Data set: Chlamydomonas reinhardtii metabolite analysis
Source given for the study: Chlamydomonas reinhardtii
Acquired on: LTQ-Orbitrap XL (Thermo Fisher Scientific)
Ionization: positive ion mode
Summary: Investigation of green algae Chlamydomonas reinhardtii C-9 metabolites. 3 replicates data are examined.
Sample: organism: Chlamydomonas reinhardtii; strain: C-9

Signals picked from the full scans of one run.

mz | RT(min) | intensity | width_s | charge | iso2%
647.9593 | 11.01 | 4.4e4 | 12 | - | -
1152.8484 | 11.01 | 3.8e4 | 10 | - | -
306.1448 | 11.01 | 3.7e4 | 15 | - | -
228.1706 | 11.01 | 3.7e4 | 20 | - | -
659.1296 | 11.01 | 3.1e4 | 15 | - | -
284.0780 | 11.05 | 2.1e5 | 12 | - | -
284.1213 | 11.05 | 1.5e5 | 17 | - | -
421.6623 | 11.05 | 1.4e5 | 39 | - | -
235.1849 | 11.05 | 9.2e4 | 34 | - | -
1376.5984 | 11.05 | 6.8e4 | 12 | 2 | -
202.5530 | 11.05 | 6.5e4 | 15 | - | -
534.9359 | 11.05 | 4.9e4 | 45 | - | -
1245.3667 | 11.05 | 4.7e4 | 12 | - | -
284.1197 | 11.09 | 1.5e5 | 12 | - | -
150.0519 | 11.09 | 1.3e5 | 14 | - | -
574.2288 | 11.09 | 1.1e5 | 14 | - | -
150.0664 | 11.09 | 8.9e4 | 12 | - | -
202.1801 | 11.09 | 6.5e4 | 19 | - | -
272.1605 | 11.09 | 5.7e4 | 19 | - | -
1518.6459 | 11.09 | 5.5e4 | 12 | - | -
857.3207 | 11.09 | 4.8e4 | 12 | - | -
404.1537 | 11.09 | 4.7e4 | 39 | - | -
237.0869 | 11.09 | 4.5e4 | 14 | - | -
292.1341 | 11.09 | 3.6e4 | 17 | - | -
1250.7472 | 11.13 | 1.4e5 | 14 | 1 | 35
151.0554 | 11.13 | 1.2e5 | 14 | - | -
219.1339 | 11.13 | 7.2e4 | 20 | - | -
498.2307 | 11.13 | 7.2e4 | 14 | - | -
902.2718 | 11.13 | 5.2e4 | 9 | - | -
586.6348 | 11.17 | 1.0e5 | 89 | - | -
1642.1746 | 11.17 | 7.0e4 | 14 | 3 | -
334.1397 | 11.17 | 5.3e4 | 17 | - | -
291.1290 | 11.17 | 5.2e4 | 19 | - | -
403.6517 | 11.21 | 1.5e5 | 28 | - | -
281.1132 | 11.21 | 1.1e5 | 17 | - | -
150.0648 | 11.21 | 9.5e4 | 17 | - | -
422.1640 | 11.21 | 5.1e4 | 36 | - | -
894.4295 | 11.21 | 5.1e4 | 12 | 2 | -
344.1815 | 11.21 | 4.8e4 | 22 | - | -
1599.5043 | 11.21 | 3.8e4 | 13 | - | -
